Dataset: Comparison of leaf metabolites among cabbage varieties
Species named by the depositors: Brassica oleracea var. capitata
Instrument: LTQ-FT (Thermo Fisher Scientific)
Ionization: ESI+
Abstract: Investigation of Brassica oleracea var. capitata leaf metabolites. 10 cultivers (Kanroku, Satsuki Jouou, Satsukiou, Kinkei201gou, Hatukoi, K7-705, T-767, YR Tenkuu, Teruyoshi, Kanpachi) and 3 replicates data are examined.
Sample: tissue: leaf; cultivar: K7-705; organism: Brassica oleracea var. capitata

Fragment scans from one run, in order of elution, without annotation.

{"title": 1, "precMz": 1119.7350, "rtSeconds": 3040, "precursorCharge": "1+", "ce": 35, "peaks": [[602.479, 8], [624.488, 5], [634.492, 6], [652.497, 5], [654.445, 7], [694.065, 9], [736.252, 6], [763.504, 14], [764.222, 5], [828.496, 8], [862.581, 8], [877.100, 22], [878.234, 14], [896.348, 5], [910.489, 10], [914.755, 6], [922.444, 5], [930.769, 5], [943.329, 8], [948.617, 11], [962.616, 13], [963.791, 12], [980.154, 6], [986.580, 11], [1005.321, 9], [1006.527, 8], [1008.569, 59], [1009.577, 6], [1033.594, 5], [1061.751, 7], [1075.687, 34], [1076.603, 8], [1088.632, 8], [1089.598, 16], [1091.498, 100], [1092.533, 21]]}

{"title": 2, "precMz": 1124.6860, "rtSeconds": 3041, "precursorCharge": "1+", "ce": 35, "peaks": [[863.394, 1], [864.607, 3], [899.701, 1], [949.631, 1], [994.612, 3], [995.579, 9], [1037.576, 1], [1038.674, 5], [1062.731, 2], [1065.847, 55], [1066.669, 100], [1067.707, 3], [1095.602, 1], [1096.676, 4], [1105.552, 8], [1106.579, 31]]}

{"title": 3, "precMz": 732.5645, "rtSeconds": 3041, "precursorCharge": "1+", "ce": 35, "peaks": [[235.170, 1], [269.013, 3], [379.109, 2], [380.700, 2], [453.353, 21], [454.381, 6], [497.290, 1], [501.042, 2], [507.382, 4], [515.064, 2], [519.227, 15], [520.289, 27], [521.424, 5], [534.450, 1], [552.421, 10], [570.440, 100], [574.867, 2], [575.472, 22], [581.310, 3], [587.529, 1], [589.712, 4], [597.610, 3], [598.406, 4], [611.248, 4], [612.309, 3], [619.295, 2], [620.556, 50], [622.354, 4], [624.377, 4], [689.216, 1], [696.634, 2], [699.065, 3], [699.955, 1], [710.280, 5], [714.417, 8], [715.406, 2]]}

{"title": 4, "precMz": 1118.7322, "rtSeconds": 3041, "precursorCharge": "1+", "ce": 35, "peaks": [[548.461, 17], [554.449, 16], [586.599, 29], [602.247, 37], [654.275, 44], [687.373, 19], [693.447, 13], [706.628, 16], [729.290, 19], [747.593, 13], [784.415, 13], [808.359, 15], [852.585, 29], [877.338, 17], [879.705, 26], [893.393, 15], [896.753, 17], [902.821, 36], [915.576, 15], [934.515, 18], [962.514, 23], [970.393, 29], [978.649, 38], [985.778, 45], [986.470, 13], [1006.584, 16], [1008.574, 69], [1033.500, 14], [1061.919, 14], [1074.500, 27], [1075.853, 18], [1088.404, 35], [1089.570, 42], [1090.962, 43], [1091.767, 100], [1100.686, 13]]}

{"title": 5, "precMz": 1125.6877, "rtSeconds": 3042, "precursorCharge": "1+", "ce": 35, "peaks": [[864.571, 3], [865.609, 2], [899.551, 3], [900.542, 1], [949.579, 1], [950.679, 1], [995.656, 10], [996.691, 6], [1038.694, 4], [1039.635, 4], [1062.737, 2], [1063.844, 2], [1066.061, 18], [1066.728, 96], [1067.621, 100], [1068.625, 2], [1096.660, 3], [1097.645, 4], [1106.648, 26], [1107.629, 25]]}

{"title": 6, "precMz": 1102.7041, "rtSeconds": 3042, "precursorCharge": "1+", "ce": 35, "peaks": [[339.108, 8], [372.177, 3], [391.352, 4], [485.314, 34], [486.289, 25], [487.280, 6], [504.363, 8], [505.324, 3], [514.142, 5], [598.453, 8], [599.420, 6], [607.333, 6], [608.274, 12], [647.222, 30], [648.210, 27], [665.304, 100], [666.354, 98], [746.286, 6], [834.342, 5], [835.454, 6], [860.427, 6], [874.113, 3], [875.289, 4], [876.304, 4], [891.692, 10], [892.480, 18], [893.473, 9], [970.365, 4], [971.473, 10], [989.592, 6], [1043.172, 5], [1044.362, 28], [1073.910, 3], [1074.564, 5], [1083.671, 9], [1084.619, 51]]}

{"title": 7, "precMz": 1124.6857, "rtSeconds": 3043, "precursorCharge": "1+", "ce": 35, "peaks": [[863.530, 2], [864.568, 2], [882.544, 1], [898.594, 1], [899.637, 1], [949.608, 2], [994.562, 3], [995.590, 7], [1037.767, 2], [1038.621, 4], [1062.729, 2], [1065.627, 46], [1066.609, 100], [1067.602, 2], [1095.641, 2], [1096.686, 4], [1105.847, 15], [1106.682, 22]]}

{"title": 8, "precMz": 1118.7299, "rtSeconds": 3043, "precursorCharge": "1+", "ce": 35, "peaks": [[357.374, 17], [582.544, 17], [586.542, 25], [692.467, 14], [706.567, 15], [724.592, 11], [734.663, 14], [761.380, 17], [775.331, 11], [779.588, 33], [794.280, 15], [811.706, 24], [816.763, 11], [833.609, 14], [861.260, 40], [883.512, 17], [906.510, 27], [909.342, 17], [910.248, 16], [912.672, 26], [915.355, 18], [930.450, 14], [947.650, 17], [948.421, 56], [955.732, 29], [959.332, 20], [993.289, 10], [997.616, 12], [1008.633, 71], [1034.740, 26], [1047.783, 21], [1074.812, 38], [1075.740, 26], [1089.738, 19], [1090.979, 83], [1091.663, 100]]}

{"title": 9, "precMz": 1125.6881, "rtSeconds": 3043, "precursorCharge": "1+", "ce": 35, "peaks": [[864.477, 3], [865.589, 2], [899.567, 2], [900.515, 1], [949.766, 1], [950.678, 1], [994.812, 1], [995.612, 7], [996.674, 8], [1038.667, 3], [1039.647, 4], [1049.607, 1], [1062.701, 1], [1063.712, 2], [1065.961, 14], [1066.758, 100], [1067.686, 100], [1068.581, 1], [1096.584, 4], [1097.637, 4], [1106.657, 22], [1107.755, 29]]}

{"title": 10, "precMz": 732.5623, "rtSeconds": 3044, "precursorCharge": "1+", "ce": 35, "peaks": [[263.156, 2], [335.338, 4], [438.916, 2], [441.370, 2], [448.177, 2], [452.696, 4], [453.296, 16], [454.206, 22], [455.364, 3], [474.800, 3], [490.451, 2], [519.272, 31], [520.309, 52], [529.344, 4], [547.195, 5], [552.467, 17], [553.417, 3], [570.429, 100], [571.501, 3], [575.445, 29], [589.500, 12], [593.377, 5], [595.466, 3], [598.540, 2], [612.387, 17], [620.455, 84], [622.282, 11], [623.465, 3], [646.691, 2], [653.389, 7], [673.170, 7], [683.396, 4], [685.497, 3], [689.357, 4], [714.620, 24], [715.481, 3]]}

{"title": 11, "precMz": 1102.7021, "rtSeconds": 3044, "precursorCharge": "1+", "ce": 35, "peaks": [[339.238, 7], [340.341, 5], [372.009, 3], [391.256, 3], [392.390, 3], [485.241, 23], [486.342, 22], [487.305, 7], [504.288, 5], [505.167, 4], [536.381, 3], [598.418, 3], [607.320, 11], [608.410, 8], [632.366, 4], [647.214, 27], [648.332, 29], [665.272, 100], [666.314, 81], [745.380, 4], [835.243, 3], [875.339, 4], [891.545, 4], [892.500, 13], [893.320, 8], [970.749, 4], [971.451, 7], [989.424, 4], [992.600, 3], [1043.292, 4], [1044.524, 23], [1073.461, 3], [1074.555, 7], [1075.636, 4], [1083.573, 11], [1084.645, 45]]}

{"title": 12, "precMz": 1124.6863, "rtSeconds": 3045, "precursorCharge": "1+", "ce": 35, "peaks": [[863.404, 2], [864.509, 2], [898.612, 2], [899.560, 1], [949.581, 1], [994.607, 4], [995.712, 6], [1037.599, 2], [1038.655, 4], [1061.729, 1], [1062.748, 1], [1065.631, 64], [1066.621, 100], [1067.583, 2], [1095.618, 2], [1096.732, 4], [1105.653, 14], [1106.629, 26]]}

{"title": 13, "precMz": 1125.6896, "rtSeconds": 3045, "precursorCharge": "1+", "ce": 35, "peaks": [[863.813, 1], [864.712, 2], [865.547, 1], [899.511, 1], [900.619, 1], [994.850, 2], [995.677, 7], [996.647, 6], [1038.517, 3], [1039.552, 4], [1062.737, 1], [1063.793, 1], [1066.619, 98], [1067.652, 100], [1068.608, 2], [1096.706, 3], [1097.685, 3], [1106.601, 21], [1107.629, 27]]}

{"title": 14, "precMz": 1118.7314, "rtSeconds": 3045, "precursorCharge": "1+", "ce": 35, "peaks": [[329.281, 18], [586.214, 11], [602.521, 21], [648.211, 16], [666.393, 14], [690.301, 20], [706.739, 11], [725.111, 9], [730.550, 14], [736.596, 18], [749.227, 8], [751.758, 9], [763.510, 23], [799.381, 13], [849.462, 18], [862.647, 12], [865.557, 13], [877.584, 53], [902.698, 9], [910.430, 46], [914.612, 12], [918.451, 16], [946.876, 12], [962.628, 17], [982.483, 20], [985.967, 21], [1000.248, 20], [1005.458, 21], [1007.738, 13], [1008.565, 16], [1027.802, 11], [1075.762, 51], [1086.889, 10], [1090.338, 26], [1091.671, 100], [1101.629, 10]]}

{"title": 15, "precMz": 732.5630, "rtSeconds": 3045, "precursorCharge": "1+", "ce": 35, "peaks": [[265.226, 4], [291.225, 2], [309.229, 6], [360.427, 4], [401.696, 5], [436.282, 2], [453.264, 28], [454.334, 33], [475.340, 5], [480.548, 2], [519.343, 48], [520.379, 62], [521.439, 6], [529.356, 3], [542.374, 2], [552.251, 9], [570.414, 100], [573.748, 2], [575.437, 49], [577.395, 3], [583.645, 2], [589.523, 9], [592.904, 14], [597.657, 3], [611.416, 9], [612.437, 17], [620.484, 78], [622.308, 14], [625.818, 3], [653.318, 9], [668.652, 3], [687.180, 4], [688.771, 3], [696.490, 6], [714.400, 27], [715.447, 8]]}

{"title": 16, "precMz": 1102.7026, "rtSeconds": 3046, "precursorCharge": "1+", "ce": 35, "peaks": [[339.271, 7], [357.054, 3], [372.109, 3], [391.178, 5], [485.313, 26], [486.382, 22], [487.376, 7], [504.237, 4], [505.279, 4], [536.275, 3], [607.534, 7], [608.302, 9], [617.163, 3], [632.286, 3], [633.229, 3], [647.228, 27], [648.195, 27], [665.235, 85], [666.277, 100], [712.606, 2], [745.588, 3], [746.477, 3], [834.416, 3], [835.421, 4], [860.563, 3], [874.663, 3], [892.484, 9], [893.436, 7], [971.502, 11], [989.507, 6], [1043.660, 4], [1044.448, 20], [1074.548, 8], [1075.727, 5], [1083.901, 6], [1084.551, 54]]}

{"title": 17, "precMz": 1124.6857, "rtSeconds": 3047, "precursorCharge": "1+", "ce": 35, "peaks": [[863.557, 3], [864.582, 2], [898.557, 3], [899.478, 2], [949.592, 1], [994.596, 7], [995.598, 6], [1037.629, 3], [1038.631, 4], [1061.732, 2], [1062.736, 2], [1065.598, 96], [1066.610, 100], [1067.671, 1], [1095.625, 4], [1096.685, 4], [1105.637, 21], [1106.659, 26]]}

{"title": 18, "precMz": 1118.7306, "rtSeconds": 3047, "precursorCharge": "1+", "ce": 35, "peaks": [[500.673, 7], [514.481, 4], [654.315, 18], [668.199, 7], [671.509, 5], [672.562, 4], [686.227, 13], [694.434, 8], [706.255, 9], [720.149, 8], [722.385, 6], [731.289, 8], [733.482, 9], [763.455, 16], [769.026, 5], [790.497, 5], [797.368, 6], [825.731, 12], [828.691, 16], [859.327, 7], [882.112, 6], [890.442, 12], [897.364, 11], [906.771, 5], [910.609, 12], [1007.835, 38], [1008.702, 30], [1023.351, 5], [1033.932, 16], [1074.526, 32], [1075.681, 28], [1089.505, 26], [1090.607, 16], [1091.579, 100], [1100.482, 6], [1101.588, 7]]}

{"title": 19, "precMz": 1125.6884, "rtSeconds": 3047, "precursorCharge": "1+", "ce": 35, "peaks": [[864.520, 2], [865.474, 2], [899.585, 2], [949.585, 1], [995.598, 8], [996.585, 6], [1038.649, 4], [1039.662, 4], [1062.761, 1], [1063.806, 1], [1065.922, 10], [1066.678, 100], [1067.631, 84], [1096.556, 4], [1097.675, 3], [1106.592, 26], [1107.628, 22]]}

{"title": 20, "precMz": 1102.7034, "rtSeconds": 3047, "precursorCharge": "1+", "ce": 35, "peaks": [[339.219, 9], [357.157, 3], [391.298, 6], [485.211, 26], [486.245, 22], [487.279, 4], [504.247, 9], [514.323, 3], [536.514, 2], [599.454, 2], [607.236, 8], [608.223, 5], [620.133, 4], [632.571, 3], [647.299, 30], [648.347, 22], [665.311, 100], [666.362, 85], [731.308, 3], [746.590, 3], [834.397, 3], [835.355, 3], [860.282, 3], [875.626, 3], [876.430, 2], [891.432, 7], [892.460, 11], [893.482, 7], [971.380, 11], [989.224, 5], [989.867, 2], [1043.539, 6], [1044.450, 18], [1074.372, 4], [1083.877, 18], [1084.618, 49]]}

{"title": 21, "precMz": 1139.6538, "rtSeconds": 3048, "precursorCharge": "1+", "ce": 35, "peaks": [[879.296, 1], [914.572, 1], [1010.678, 5], [1053.499, 3], [1081.566, 100], [1082.585, 2], [1111.576, 3], [1121.604, 38], [1122.519, 1]]}

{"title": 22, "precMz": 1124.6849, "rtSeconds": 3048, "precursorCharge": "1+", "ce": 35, "peaks": [[863.461, 2], [864.507, 2], [898.555, 1], [899.664, 2], [949.621, 1], [994.592, 5], [995.678, 8], [1037.620, 2], [1038.639, 3], [1062.748, 1], [1065.657, 57], [1066.626, 100], [1067.607, 2], [1095.604, 2], [1096.683, 4], [1105.659, 12], [1106.642, 26]]}

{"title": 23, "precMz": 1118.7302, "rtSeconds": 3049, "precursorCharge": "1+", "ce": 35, "peaks": [[521.316, 14], [524.514, 11], [558.221, 7], [576.058, 10], [619.498, 8], [652.214, 6], [665.845, 7], [683.400, 12], [722.850, 25], [736.390, 7], [749.200, 5], [763.368, 7], [784.496, 13], [787.608, 7], [799.331, 17], [828.344, 15], [877.494, 10], [891.521, 12], [895.333, 17], [896.060, 9], [910.690, 18], [929.647, 7], [932.699, 7], [962.514, 66], [986.729, 6], [1007.749, 8], [1008.511, 66], [1028.888, 9], [1034.389, 10], [1044.033, 8], [1075.624, 31], [1089.598, 30], [1090.573, 6], [1091.549, 100], [1100.980, 15], [1101.716, 6]]}

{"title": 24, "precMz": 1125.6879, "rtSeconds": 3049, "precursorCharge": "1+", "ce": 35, "peaks": [[864.592, 2], [865.478, 2], [899.600, 1], [900.669, 1], [995.522, 5], [996.560, 7], [1038.655, 3], [1039.605, 4], [1063.769, 1], [1066.048, 18], [1066.670, 70], [1067.579, 100], [1068.539, 2], [1096.640, 3], [1097.676, 4], [1106.604, 18], [1107.646, 28]]}

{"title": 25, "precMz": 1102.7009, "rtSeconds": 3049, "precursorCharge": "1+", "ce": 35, "peaks": [[339.237, 7], [372.176, 4], [391.393, 6], [392.391, 3], [485.396, 19], [486.347, 23], [487.268, 7], [504.342, 5], [505.291, 3], [514.262, 3], [515.263, 3], [536.097, 3], [607.232, 8], [608.186, 8], [632.477, 3], [647.295, 32], [648.356, 31], [665.283, 86], [666.282, 100], [746.317, 4], [779.527, 4], [834.566, 2], [859.127, 4], [860.194, 3], [875.574, 3], [876.435, 3], [891.431, 6], [892.307, 12], [893.391, 10], [970.618, 3], [971.479, 10], [989.301, 4], [1043.772, 8], [1044.584, 27], [1083.831, 8], [1084.687, 62]]}

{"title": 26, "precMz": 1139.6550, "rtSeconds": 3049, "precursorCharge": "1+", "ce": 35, "peaks": [[914.602, 1], [1010.469, 4], [1053.543, 3], [1081.581, 100], [1082.606, 3], [1111.599, 3], [1121.604, 41], [1122.511, 1]]}

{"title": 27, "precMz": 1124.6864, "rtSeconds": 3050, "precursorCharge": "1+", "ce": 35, "peaks": [[863.430, 1], [864.489, 2], [899.550, 1], [994.647, 3], [995.659, 7], [1037.648, 2], [1038.649, 4], [1062.721, 2], [1065.672, 38], [1066.630, 100], [1067.668, 2], [1095.757, 2], [1096.626, 3], [1105.760, 10], [1106.640, 24]]}

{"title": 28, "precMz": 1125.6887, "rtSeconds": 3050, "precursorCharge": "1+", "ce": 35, "peaks": [[864.508, 3], [865.614, 2], [882.586, 1], [899.529, 2], [900.678, 1], [949.649, 1], [994.954, 1], [995.689, 6], [996.638, 6], [1038.666, 3], [1039.681, 3], [1062.628, 1], [1063.661, 2], [1066.572, 100], [1067.604, 94], [1068.520, 1], [1096.613, 4], [1097.645, 3], [1106.651, 21], [1107.637, 28]]}

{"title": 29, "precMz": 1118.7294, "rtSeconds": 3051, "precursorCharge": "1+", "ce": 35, "peaks": [[359.324, 15], [412.240, 11], [520.370, 25], [559.544, 27], [577.646, 11], [588.549, 18], [651.912, 16], [672.659, 12], [674.178, 14], [682.622, 23], [683.536, 20], [694.451, 19], [718.602, 17], [752.805, 25], [763.275, 36], [764.478, 19], [849.731, 21], [874.786, 34], [877.678, 15], [880.648, 23], [895.545, 19], [911.599, 13], [916.587, 16], [948.966, 16], [962.539, 86], [964.941, 21], [976.199, 18], [989.745, 21], [1003.637, 19], [1007.633, 25], [1008.628, 100], [1012.623, 15], [1056.462, 15], [1090.866, 78], [1091.775, 75], [1103.737, 23]]}

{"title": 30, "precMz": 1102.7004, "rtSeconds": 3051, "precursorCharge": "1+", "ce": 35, "peaks": [[339.198, 4], [373.060, 2], [391.341, 2], [392.318, 2], [485.317, 18], [486.246, 18], [487.328, 4], [504.259, 5], [505.250, 3], [515.248, 3], [536.147, 3], [598.327, 4], [599.206, 3], [607.382, 4], [608.275, 5], [647.265, 26], [648.341, 28], [665.305, 71], [666.232, 100], [746.400, 3], [833.805, 2], [835.458, 2], [860.346, 2], [873.536, 2], [874.532, 5], [876.371, 4], [891.373, 2], [892.482, 12], [893.404, 8], [971.442, 9], [989.227, 5], [1043.468, 4], [1044.414, 20], [1074.192, 4], [1083.552, 8], [1084.580, 49]]}

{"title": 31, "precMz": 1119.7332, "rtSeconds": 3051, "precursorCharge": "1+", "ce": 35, "peaks": [[573.611, 9], [586.650, 9], [602.212, 10], [624.600, 7], [668.306, 19], [683.257, 8], [722.341, 12], [816.649, 10], [817.394, 9], [828.310, 8], [851.445, 7], [877.422, 36], [890.226, 8], [903.668, 7], [910.785, 11], [912.612, 9], [913.472, 9], [916.644, 9], [948.878, 8], [962.554, 20], [963.533, 28], [986.167, 10], [988.671, 12], [990.337, 10], [998.551, 9], [1008.551, 45], [1044.645, 7], [1045.759, 10], [1047.838, 19], [1073.789, 13], [1075.561, 50], [1076.667, 10], [1089.736, 53], [1091.569, 100], [1092.673, 82], [1101.719, 7]]}

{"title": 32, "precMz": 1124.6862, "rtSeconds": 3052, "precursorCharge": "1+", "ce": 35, "peaks": [[863.490, 2], [864.612, 2], [898.620, 1], [899.576, 1], [949.572, 1], [994.600, 5], [995.674, 7], [1037.660, 2], [1038.646, 3], [1062.726, 1], [1065.638, 61], [1066.621, 100], [1067.634, 3], [1095.648, 2], [1096.693, 4], [1105.644, 13], [1106.648, 27]]}

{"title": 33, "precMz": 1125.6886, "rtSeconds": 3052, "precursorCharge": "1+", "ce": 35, "peaks": [[864.434, 3], [865.595, 1], [899.610, 1], [949.604, 1], [994.733, 1], [995.628, 7], [996.703, 5], [1038.672, 4], [1039.621, 3], [1062.552, 1], [1063.627, 1], [1066.557, 100], [1067.642, 83], [1068.700, 1], [1096.666, 3], [1097.696, 4], [1106.631, 21], [1107.646, 24]]}

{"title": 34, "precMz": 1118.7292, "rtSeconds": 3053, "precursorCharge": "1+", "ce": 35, "peaks": [[602.383, 47], [653.581, 23], [668.319, 17], [687.222, 43], [736.146, 26], [738.273, 34], [741.376, 61], [761.475, 18], [764.571, 21], [778.678, 15], [781.429, 39], [782.396, 31], [796.915, 15], [876.209, 13], [891.088, 27], [895.260, 22], [909.326, 79], [910.075, 21], [920.651, 17], [962.706, 52], [974.313, 22], [1008.574, 58], [1021.392, 22], [1031.039, 13], [1033.230, 27], [1035.874, 15], [1047.683, 19], [1062.716, 51], [1073.554, 15], [1074.473, 14], [1075.567, 33], [1088.845, 42], [1090.019, 69], [1091.181, 100], [1092.058, 12], [1101.589, 24]]}

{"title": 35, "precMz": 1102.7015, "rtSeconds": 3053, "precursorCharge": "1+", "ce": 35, "peaks": [[339.175, 7], [392.376, 2], [438.719, 2], [485.194, 20], [486.205, 24], [487.241, 5], [504.283, 5], [505.244, 5], [514.200, 3], [515.317, 2], [536.614, 2], [598.260, 2], [599.462, 3], [607.322, 9], [608.268, 14], [632.393, 3], [633.302, 2], [638.173, 3], [647.339, 24], [648.332, 26], [665.248, 65], [666.290, 100], [746.337, 6], [834.313, 3], [860.316, 4], [874.394, 2], [876.570, 3], [892.031, 8], [892.947, 7], [970.612, 3], [971.371, 6], [989.504, 6], [1043.428, 4], [1044.391, 22], [1074.549, 7], [1084.588, 46]]}

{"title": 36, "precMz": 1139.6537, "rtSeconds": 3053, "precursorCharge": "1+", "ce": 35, "peaks": [[879.357, 1], [914.504, 1], [1010.614, 5], [1053.608, 3], [1081.599, 100], [1082.647, 2], [1111.560, 5], [1121.535, 44], [1122.575, 1]]}

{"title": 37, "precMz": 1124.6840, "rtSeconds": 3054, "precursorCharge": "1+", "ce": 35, "peaks": [[863.546, 3], [864.417, 2], [898.605, 2], [899.571, 1], [948.636, 1], [994.591, 7], [995.664, 6], [1037.645, 4], [1038.683, 4], [1061.649, 2], [1062.636, 1], [1065.688, 100], [1066.640, 92], [1067.651, 1], [1095.644, 4], [1096.711, 4], [1105.650, 24], [1106.649, 23]]}

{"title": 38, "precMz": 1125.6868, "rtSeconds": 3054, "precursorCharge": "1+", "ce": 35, "peaks": [[864.539, 2], [865.601, 2], [899.612, 1], [900.540, 1], [950.620, 2], [995.655, 5], [996.741, 6], [1023.684, 1], [1038.632, 2], [1039.760, 4], [1062.746, 1], [1065.940, 8], [1066.814, 71], [1067.684, 100], [1068.616, 2], [1096.819, 2], [1097.774, 4], [1106.607, 14], [1107.659, 32]]}

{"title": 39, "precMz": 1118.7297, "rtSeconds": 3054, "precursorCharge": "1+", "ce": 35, "peaks": [[539.220, 13], [600.227, 5], [602.351, 11], [668.401, 8], [676.205, 14], [693.655, 17], [696.556, 17], [722.856, 4], [763.568, 16], [781.308, 17], [812.379, 15], [820.650, 4], [828.439, 6], [837.426, 5], [851.807, 10], [876.426, 10], [877.786, 6], [894.339, 15], [903.541, 6], [910.601, 17], [920.697, 9], [930.491, 8], [948.760, 5], [962.951, 8], [985.422, 9], [987.700, 4], [992.857, 6], [997.545, 6], [1000.684, 7], [1007.562, 11], [1008.698, 40], [1062.732, 6], [1075.795, 31], [1089.862, 24], [1090.682, 23], [1091.569, 100]]}

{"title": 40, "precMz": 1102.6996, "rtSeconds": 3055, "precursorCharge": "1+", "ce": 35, "peaks": [[339.232, 9], [340.271, 3], [357.179, 3], [372.348, 4], [485.250, 16], [486.341, 19], [487.404, 3], [505.341, 5], [515.285, 2], [536.377, 2], [598.554, 2], [599.304, 5], [607.300, 5], [608.236, 11], [633.364, 2], [647.275, 17], [648.263, 29], [665.298, 69], [666.365, 100], [745.305, 3], [780.141, 2], [834.984, 4], [874.386, 4], [876.338, 2], [891.372, 4], [892.326, 8], [893.327, 4], [971.426, 11], [989.085, 5], [992.249, 2], [1044.186, 20], [1044.791, 13], [1073.530, 2], [1074.609, 9], [1075.804, 5], [1084.558, 46]]}
